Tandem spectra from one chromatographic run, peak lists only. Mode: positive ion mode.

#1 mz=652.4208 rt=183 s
peak_mz|Intensity
133.0822|478
174.0643|555
263.1224|517
283.1139|310
301.1378|390
309.1268|295
353.1096|999
354.1220|758
371.2324|383
492.0471|436
529.3219|379
635.3891|368
636.3835|436
642.5088|555

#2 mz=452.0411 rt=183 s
peak_mz|Intensity
91.0717|457
186.9790|594
218.9944|493
252.0217|445
256.0665|433
258.9869|766
260.0305|698
276.0233|429
277.0200|734
284.0615|999
302.0025|538
319.0157|558
362.0350|654
367.0376|478

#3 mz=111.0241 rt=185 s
peak_mz|Intensity
79.0179|549
88.9457|528
91.0278|543
97.1121|150
100.0157|802
109.0183|999

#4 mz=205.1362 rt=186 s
peak_mz|Intensity
186.9990|999

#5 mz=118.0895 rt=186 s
peak_mz|Intensity
95.0210|196
115.5303|314
118.0885|999

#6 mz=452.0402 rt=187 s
peak_mz|Intensity
160.0464|739
186.9916|478
235.9998|464
256.0739|619
258.0107|478
260.0237|411
284.0634|999
287.0108|524
305.0181|749
318.0432|749
320.0053|429
328.0705|595
365.0511|668
380.0470|644

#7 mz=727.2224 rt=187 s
peak_mz|Intensity
174.0563|50
253.1293|306
254.1380|69
273.0522|65
309.1212|114
331.1069|349
332.1151|101
353.1147|209
354.1218|103
375.0971|999
376.0983|163
377.0970|83
466.1319|58
725.0446|68

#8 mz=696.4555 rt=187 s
peak_mz|Intensity
86.0643|534
86.1012|310
160.0959|352
263.1253|349
307.1116|325
309.1188|631
341.2007|341
353.1091|999
377.0971|438
489.0138|387
592.3212|321
598.6528|457
622.0358|372
634.6498|352

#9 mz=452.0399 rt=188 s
peak_mz|Intensity
168.9664|558
186.9790|999
211.9788|611
230.0093|495
235.9999|537
256.0656|525
258.9966|617
276.9946|880
284.0618|892
316.0368|608
320.0150|655
332.0265|688
362.0403|534
424.0300|534

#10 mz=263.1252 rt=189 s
peak_mz|Intensity
91.0538|272
128.0534|131
263.1220|999

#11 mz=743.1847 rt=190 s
peak_mz|Intensity
133.0848|750
174.0684|290
177.1080|371
291.0629|472
309.1230|530
353.1162|999
354.1221|324
403.0179|263
426.0874|269
699.1940|460
724.4216|304
728.8599|298
740.4691|614
741.4688|779

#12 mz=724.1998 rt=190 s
peak_mz|Intensity
160.0442|153
174.0606|205
253.1297|502
273.0580|102
309.1304|214
331.1055|512
353.1104|598
354.1230|197
375.0963|999
376.1089|117
466.1256|141
655.1952|115
699.1913|269
722.5439|100

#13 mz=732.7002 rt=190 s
peak_mz|Intensity
160.0408|146
174.0667|124
230.1422|178
287.0373|136
291.0327|127
309.1307|440
331.1028|123
333.1085|128
353.1173|999
375.0986|188
376.1095|120
377.0999|186
592.1738|160
714.1513|129

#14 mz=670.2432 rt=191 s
peak_mz|Intensity
160.0446|221
201.0458|459
245.0689|561
263.1262|408
273.0741|366
301.1181|158
309.1272|254
318.1264|999
319.1334|209
353.1204|876
435.0895|152
527.2930|168
611.6797|226
622.0259|412

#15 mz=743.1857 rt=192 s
peak_mz|Intensity
136.0742|256
160.0378|336
174.0577|416
192.0321|351
250.0240|250
273.0555|302
344.0336|284
353.1103|999
355.1418|280
392.0948|265
393.0507|327
655.2006|367
668.0278|259
699.1866|299

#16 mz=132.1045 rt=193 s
peak_mz|Intensity
86.0945|378
113.9643|385
132.1051|999

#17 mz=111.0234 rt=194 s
peak_mz|Intensity
87.0058|999
88.0228|772
96.0108|377
97.0112|334
97.0312|885
98.0114|690
98.9618|572
100.0155|174
106.0130|277
107.0072|309
109.0693|103

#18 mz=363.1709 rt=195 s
peak_mz|Intensity
111.0423|167
147.0625|33
155.0694|108
173.0801|999
174.0845|48
199.0928|110
203.1144|39
217.1053|722
218.1102|47
235.1157|102
327.1430|90
345.1535|282
346.1552|51
363.1725|35

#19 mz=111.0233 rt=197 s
peak_mz|Intensity
88.0120|870
96.0268|166
97.0307|999
99.0007|860
100.0072|768

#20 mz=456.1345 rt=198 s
peak_mz|Intensity
114.0415|111
122.0299|74
160.0465|999
161.0466|56
162.0413|77
162.0608|56
176.0758|313
217.0654|91
279.0872|51
297.0977|354
298.0916|49
335.1136|146
336.1176|46
456.1326|143

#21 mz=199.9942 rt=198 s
peak_mz|Intensity
90.9458|143
117.9310|185
128.9509|577
135.9468|340
141.9166|79
146.9629|463
147.9601|110
158.9579|911
158.9984|160
176.9730|999
177.9857|200

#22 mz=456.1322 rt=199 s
peak_mz|Intensity
114.0376|107
122.0286|170
124.0208|60
160.0447|999
161.0446|116
176.0704|346
202.1102|54
217.0653|281
220.0424|117
297.0880|456
298.1054|72
335.1075|234
363.0105|75
456.1314|239

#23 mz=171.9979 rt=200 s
peak_mz|Intensity
99.0757|254
120.9764|120
130.9348|164
130.9705|999
131.0856|99
148.9774|856
149.9554|132
149.9865|243
153.0894|245
167.9759|166

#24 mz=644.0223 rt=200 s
peak_mz|Intensity
215.1507|407
216.0991|357
244.0927|362
256.0616|357
286.1690|366
302.1384|357
453.1672|330
513.0294|357
517.6096|357
559.7017|321
591.2706|515
596.3144|389
642.0574|466
644.0197|999

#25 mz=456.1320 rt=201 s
peak_mz|Intensity
122.0271|85
148.0686|86
160.0444|999
161.0456|241
176.0709|337
186.9848|64
211.1461|70
217.0656|66
279.0804|96
293.9799|84
297.0919|210
335.1030|303
372.9598|84
454.1087|77

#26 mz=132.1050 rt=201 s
peak_mz|Intensity
86.0969|999
108.0709|185
112.9688|271
113.9654|148
114.9570|163
114.9719|254

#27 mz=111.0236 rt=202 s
peak_mz|Intensity
79.0196|595
83.0518|637
88.0058|520
88.0288|999
89.0017|459
91.9470|130
97.0071|712
99.0102|691

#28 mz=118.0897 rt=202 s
peak_mz|Intensity
114.9578|158
118.0904|999

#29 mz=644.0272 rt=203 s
peak_mz|Intensity
136.0763|999
187.0024|514
207.8739|522
235.1273|626
316.9885|693
324.2496|544
358.2493|634
395.1197|671
420.4903|552
454.7859|574
528.2884|589
534.8079|544
539.7499|619
559.9518|537

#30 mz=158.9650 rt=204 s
peak_mz|Intensity
113.9649|181
115.9690|207
117.9399|170
126.9726|258
128.9523|320
129.8414|85
129.9536|93
135.9504|360
146.9628|999
153.9525|586
158.9636|354

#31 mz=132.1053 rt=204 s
peak_mz|Intensity
75.0294|63
86.0970|398
109.0233|93
113.9638|31
115.9587|53
132.1027|999

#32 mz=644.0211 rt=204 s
peak_mz|Intensity
176.1177|226
212.1001|269
247.1244|252
269.9653|222
314.2002|362
325.9200|246
332.7584|242
401.0061|239
424.9445|206
588.0270|229
600.3036|212
621.3398|222
628.0330|242
644.0232|999

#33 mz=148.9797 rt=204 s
peak_mz|Intensity
89.9405|226
101.0057|222
116.9677|43
117.9699|315
118.9678|394
130.9655|999
132.0023|354
148.9783|877

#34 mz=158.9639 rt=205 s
peak_mz|Intensity
101.0041|295
106.9949|350
112.9704|197
114.0368|440
117.9316|291
128.9537|999
130.9571|326
135.9471|256
136.9644|263
141.9562|468
146.9590|928
148.9595|122

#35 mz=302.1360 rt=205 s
peak_mz|Intensity
104.9551|161
163.0008|126
173.1318|145
178.0773|115
183.0384|200
184.0417|104
193.1076|291
201.0482|144
206.9939|122
225.8997|180
236.9041|111
257.0720|999
258.0772|162
302.1365|709

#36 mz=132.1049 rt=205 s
peak_mz|Intensity
86.1011|195
109.9391|32
111.0161|175
113.9650|180
114.9592|105
132.1021|999

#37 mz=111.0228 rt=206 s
peak_mz|Intensity
87.0063|999
88.0221|519
99.0133|490
100.0121|365
106.0130|70
107.0095|475
111.0221|535

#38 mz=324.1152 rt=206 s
peak_mz|Intensity
112.0934|288
115.9680|163
173.0791|226
205.0612|117
214.2658|37
215.2239|35
306.1358|208
307.2000|181
324.1116|999

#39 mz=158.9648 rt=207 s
peak_mz|Intensity
89.9375|151
97.9922|324
107.9517|212
115.9637|179
116.9728|145
117.9371|245
124.0407|209
126.0044|115
128.9529|999
133.9518|306
140.9638|224

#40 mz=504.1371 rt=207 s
peak_mz|Intensity
84.0833|234
102.0936|180
110.0731|191
133.0665|209
169.1040|199
188.0139|282
288.0309|999
289.0310|350
332.0562|174
377.0925|298
377.1384|168
379.0839|191
501.8006|261
501.9466|477

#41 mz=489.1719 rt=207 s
peak_mz|Intensity
144.0861|551
187.0506|905
209.1530|590
239.8092|535
261.0091|708
287.9958|566
305.1664|527
311.1124|496
325.0677|504
355.0579|999
376.0160|543
386.0957|512
467.0188|512
487.2889|590

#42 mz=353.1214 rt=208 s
peak_mz|Intensity
111.0585|127
128.0540|314
136.0742|87
160.0443|367
200.0345|87
202.0801|113
217.0605|100
220.0492|211
258.9726|90
261.0267|171
309.1279|999
335.1059|140
335.1340|92
353.1221|212

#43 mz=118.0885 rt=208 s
peak_mz|Intensity
117.9559|114
118.0658|125
118.0893|999
118.1209|143

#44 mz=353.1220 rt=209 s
peak_mz|Intensity
76.0415|190
129.0588|183
136.0664|157
160.0435|985
172.0482|167
174.0571|709
177.1069|175
213.0759|240
218.0535|192
224.0921|188
261.0230|444
262.9276|214
309.1273|999
310.1389|210

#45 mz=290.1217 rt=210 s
peak_mz|Intensity
177.0787|31
197.0636|204
198.0726|29
205.9952|38
239.0948|26
243.0794|23
255.0809|71
256.0763|30
257.0824|27
265.7025|30
272.0773|27
272.1067|33
273.1004|49
290.1174|999

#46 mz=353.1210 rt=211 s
peak_mz|Intensity
100.0404|158
128.0540|156
136.0753|186
141.1014|148
146.0684|146
160.0434|443
162.0373|132
174.0601|370
177.1028|180
258.0966|135
261.0358|175
273.0963|232
309.1247|999
310.1251|148

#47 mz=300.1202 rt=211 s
peak_mz|Intensity
158.0853|614
177.0022|698
185.0457|999
194.8623|884
222.0300|520
235.8724|853
242.0165|739
256.9289|791
257.8977|698
258.2470|677
258.8797|739
263.1357|812
281.1804|749
284.2212|843

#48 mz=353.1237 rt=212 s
peak_mz|Intensity
128.0577|215
147.0362|136
160.0426|999
169.0715|104
174.0625|327
210.0027|130
261.0230|385
263.0706|101
263.1299|171
273.0856|149
274.0956|118
309.1258|806
310.1259|284
310.1688|101

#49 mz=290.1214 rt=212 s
peak_mz|Intensity
89.0613|575
122.0337|480
144.9469|340
160.0437|435
197.0654|519
202.1001|330
206.9535|290
208.1017|375
218.0251|465
248.8519|400
249.1920|375
255.0839|824
272.1020|405
288.2146|999

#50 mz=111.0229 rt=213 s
peak_mz|Intensity
88.0240|311
98.8555|129
100.0158|999
100.9587|166
103.8518|64

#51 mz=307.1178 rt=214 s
peak_mz|Intensity
114.0422|545
123.1272|399
158.9759|250
171.0527|237
172.0414|243
174.0522|315
189.0705|260
190.0722|269
191.0026|221
218.1006|289
261.1068|230
277.8387|211
289.1086|305
307.1137|999

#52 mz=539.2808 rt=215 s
peak_mz|Intensity
155.0691|476
173.0819|373
174.0795|95
206.8703|90
217.1082|787
244.9461|72
261.1293|565
262.1252|145
285.1237|110
323.1636|112
417.7802|83
433.2077|999
434.2037|132
478.2298|94

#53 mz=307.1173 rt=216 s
peak_mz|Intensity
114.0392|464
126.0408|384
143.0635|277
172.0423|999
184.9318|369
187.0866|505
189.0731|536
190.0799|182
219.8635|251
221.8716|243
261.1107|410
265.0653|205
290.1256|376
305.1951|217

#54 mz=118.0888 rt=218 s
peak_mz|Intensity
118.0655|249
118.0875|999

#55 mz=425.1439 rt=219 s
peak_mz|Intensity
114.0377|47
160.0437|999
161.0447|98
176.0728|110
200.0398|43
202.0350|33
217.0641|238
220.0423|108
221.0507|34
248.0948|87
266.1049|168
267.1048|42
335.1061|248
336.1082|67

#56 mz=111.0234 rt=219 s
peak_mz|Intensity
97.0124|164
100.0115|288
109.0192|999

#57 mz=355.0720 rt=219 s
peak_mz|Intensity
160.0471|643
174.0580|330
192.9878|259
215.0250|223
230.9925|283
261.0203|999
262.0245|299
262.0408|252
263.0207|375
274.1002|382
295.9427|259
309.1257|584
318.2147|223
353.1173|249

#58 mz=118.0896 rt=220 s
peak_mz|Intensity
94.9493|77
101.9455|106
118.0875|999

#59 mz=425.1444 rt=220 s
peak_mz|Intensity
114.0372|87
116.0728|55
160.0434|999
161.0420|121
176.0697|94
189.0715|56
203.0798|48
217.0594|180
220.0434|174
266.1000|225
267.1013|70
290.0707|51
335.1039|455
336.1058|74

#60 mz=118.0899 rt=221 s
peak_mz|Intensity
117.9606|107
118.0874|999

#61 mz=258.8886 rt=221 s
peak_mz|Intensity
104.0606|267
114.0343|312
148.0757|369
160.0392|264
163.9409|248
176.0816|329
182.0208|999
183.0180|516
187.0079|262
215.0106|235
225.8867|582
235.8689|320
236.8794|310
258.8924|422

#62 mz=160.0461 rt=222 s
peak_mz|Intensity
100.9568|18
108.9602|43
114.0384|447
114.0915|33
115.9558|23
117.9377|52
129.9496|36
132.9723|24
135.9509|41
141.9581|29
142.0327|30
142.0859|24
153.9579|54
160.0445|999

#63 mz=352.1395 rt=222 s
peak_mz|Intensity
114.0378|89
160.0426|999
160.0713|48
161.0462|86
162.0422|44
176.0716|871
177.0739|84
189.0643|111
309.1240|47
335.1044|333
336.1091|147

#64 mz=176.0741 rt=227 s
peak_mz|Intensity
91.0548|28
95.0480|37
98.0230|88
105.9353|33
117.9378|36
120.0854|22
127.9563|25
128.9498|135
131.0860|27
135.9390|21
146.9605|69
153.9522|29
158.9624|293
176.0709|999

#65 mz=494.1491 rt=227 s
peak_mz|Intensity
110.9564|228
114.0345|495
160.0433|999
161.0443|333
208.1372|226
217.9850|248
271.0869|300
354.0758|339
355.0650|350
356.2346|228
398.1176|421
407.9899|234
429.0367|250
475.9302|330

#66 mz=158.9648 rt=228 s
peak_mz|Intensity
88.9768|233
89.9420|155
99.0841|278
100.9496|249
111.9543|119
114.0320|139
114.0453|110
115.9454|242
128.9469|602
130.0827|119
135.9536|186
141.9595|107
146.9637|999
153.9539|110

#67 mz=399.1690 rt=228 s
peak_mz|Intensity
123.1111|399
148.9614|488
217.0698|383
231.1095|466
274.1034|410
323.1882|410
347.9834|572
355.0679|294
373.7628|350
378.0008|999
378.9944|444
380.0700|444
387.0048|361
397.1699|433

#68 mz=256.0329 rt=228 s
peak_mz|Intensity
91.0582|431
104.0636|400
109.1024|462
146.9593|400
181.0656|719
182.0183|701
200.0348|599
226.9628|457
233.0183|999
237.1141|395
243.0196|386
244.0839|923
245.0964|773
246.1068|404

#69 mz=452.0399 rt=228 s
peak_mz|Intensity
157.0722|585
195.9494|571
209.1480|621
215.1060|614
259.9736|999
316.0384|578
344.9973|985
345.1584|799
349.0328|571
355.0632|892
355.1361|763
365.0099|614
392.0320|842
429.0291|828

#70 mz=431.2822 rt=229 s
peak_mz|Intensity
107.0699|178
177.1622|122
263.0178|106
282.9845|98
305.9462|99
324.2349|112
325.2127|999
326.2166|156
329.0857|107
369.1648|100
369.2387|399
398.9289|143
429.0314|117
431.2799|665

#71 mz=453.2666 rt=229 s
peak_mz|Intensity
160.0444|532
176.0646|519
201.0701|558
221.1763|500
231.0777|480
239.0798|467
256.0738|538
265.9995|603
273.1010|622
301.0139|694
333.0504|603
344.9883|551
355.0685|999
370.9911|480

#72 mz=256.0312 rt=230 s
peak_mz|Intensity
113.9657|999
175.0117|991
183.9080|442
195.9089|753
211.1070|139
215.0168|115
215.8934|631
217.0958|532
231.9279|696
233.8976|254
237.9023|483
242.0662|401
244.0882|868
244.7303|311

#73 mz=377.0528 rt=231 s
peak_mz|Intensity
147.0884|999
180.1337|563
197.0545|634
207.0198|444
245.0961|475
268.0041|460
287.0126|682
298.0977|610
315.1042|975
323.8417|682
324.2201|523
331.2946|792
333.8301|721
353.8379|642

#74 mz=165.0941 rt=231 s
peak_mz|Intensity
92.0568|152
105.0712|108
121.1033|152
143.9991|248
165.0953|999

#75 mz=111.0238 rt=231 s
peak_mz|Intensity
87.9940|928
88.9999|858
96.0071|778
97.0101|999
100.0145|106
106.0206|804

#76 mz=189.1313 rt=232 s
peak_mz|Intensity
91.0588|152
93.0673|148
107.0510|492
108.9377|83
129.0707|263
166.0950|75
171.1227|181
172.1214|115
189.1301|999

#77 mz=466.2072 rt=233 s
peak_mz|Intensity
132.0782|128
132.1053|394
160.0438|336
188.8561|146
254.9985|141
257.0562|126
283.9670|126
307.1635|999
308.1653|398
317.9912|181
319.2268|153
335.1026|391
355.0651|164
421.0284|124

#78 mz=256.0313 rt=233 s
peak_mz|Intensity
93.9554|559
114.9570|700
147.0779|472
166.0207|521
169.8651|489
181.0650|516
195.9157|483
197.8630|527
203.9888|543
211.0388|646
215.0838|836
217.0934|565
226.0780|592
244.0781|999

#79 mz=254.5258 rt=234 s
peak_mz|Intensity
113.9570|314
128.9521|999
129.9514|379
131.9722|547
177.1663|467
202.8649|576
212.1054|554
219.9420|438
227.0796|489
235.8965|423
237.9382|569
243.0100|598
245.0906|649
251.0432|255

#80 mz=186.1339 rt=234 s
peak_mz|Intensity
98.9652|301
114.9549|391
117.9587|183
128.9618|224
132.9597|111
133.9822|193
140.9929|131
143.9679|183
148.9598|263
149.1308|136
161.9702|551
163.1141|693
163.9667|999
181.1252|373

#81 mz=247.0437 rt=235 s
peak_mz|Intensity
86.0603|371
117.9769|316
149.9845|391
158.9887|316
169.1158|360
181.0670|580
202.0514|264
215.0222|312
224.0228|999
232.0851|292
233.0322|632
234.0298|271
236.0406|340
245.0400|360

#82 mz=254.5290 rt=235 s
peak_mz|Intensity
128.9478|222
129.9747|299
163.0023|222
168.0315|272
174.0109|264
181.0664|238
191.9122|243
202.0720|251
203.0335|369
234.0160|286
234.0578|222
242.0163|278
243.0171|999
244.0902|908

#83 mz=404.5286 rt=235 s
peak_mz|Intensity
245.0955|297
259.0756|151
261.0205|596
272.0935|180
273.0901|999
274.1096|193
334.9989|147
345.0257|205
347.0247|140
350.0121|133
351.0562|169
355.0657|338
363.0317|188
392.0266|165

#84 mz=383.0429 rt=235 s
peak_mz|Intensity
215.0818|447
243.0784|415
261.0198|999
273.0845|415
274.0998|307
333.0335|351
347.0296|401
348.0681|401
351.0559|299
355.0806|327
365.0457|412
365.0626|387
374.0388|453
375.0378|566

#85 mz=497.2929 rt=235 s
peak_mz|Intensity
141.0556|476
245.1016|516
272.0898|591
327.8874|614
350.0467|494
351.0228|545
362.9947|522
407.9734|482
408.9852|540
411.4921|516
437.9739|557
443.9844|545
469.9836|522
471.9851|999

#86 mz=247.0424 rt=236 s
peak_mz|Intensity
149.9882|387
150.9551|311
166.0368|347
166.2093|285
176.0153|298
182.0689|275
197.0009|364
215.0157|328
216.0161|272
224.0278|999
233.0413|439
239.0833|272
245.0426|295
245.1018|422

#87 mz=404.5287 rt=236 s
peak_mz|Intensity
217.0998|150
244.0867|168
245.0973|175
261.0303|209
272.0803|145
273.0905|999
274.0975|307
345.0225|221
354.0607|338
355.0649|555
363.0320|282
383.0187|258
393.0313|227
394.0276|377

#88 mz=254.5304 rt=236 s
peak_mz|Intensity
128.9379|519
131.9743|754
165.0960|419
181.0603|899
203.0887|536
214.0782|519
217.1063|486
226.0836|530
228.0936|435
234.0132|368
237.1924|430
239.1297|368
244.0885|999
245.0890|396

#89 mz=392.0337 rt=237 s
peak_mz|Intensity
197.0787|308
216.0908|160
218.0651|280
227.0834|212
232.0961|158
255.0785|174
261.0202|280
273.0873|999
274.0984|209
351.0191|174
352.0402|171
355.0654|287
359.0174|160
383.0315|311

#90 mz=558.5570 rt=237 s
peak_mz|Intensity
215.0793|74
228.0381|73
243.0713|88
261.0222|478
262.0250|135
273.0921|149
345.0167|76
355.0653|999
356.0596|171
357.0587|94
363.0333|250
391.0218|177
407.1747|81
408.9911|74

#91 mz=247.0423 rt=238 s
peak_mz|Intensity
159.9707|264
167.9930|296
174.0490|361
177.0003|522
180.0538|324
181.0672|375
184.0534|296
186.0092|449
197.0514|356
198.0503|273
201.0435|333
233.0325|999
242.0770|305
244.0893|333

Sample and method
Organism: Homo sapiens
Acquired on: maXis
Preparation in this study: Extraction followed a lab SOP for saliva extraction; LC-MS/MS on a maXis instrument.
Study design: Cultures of human cells and their media were analysed by LC-MS on a maXis instrument.
Method: maXis
Material: cell culture
Study: Human cell cultures
Tags: cell cultures, media
Accession: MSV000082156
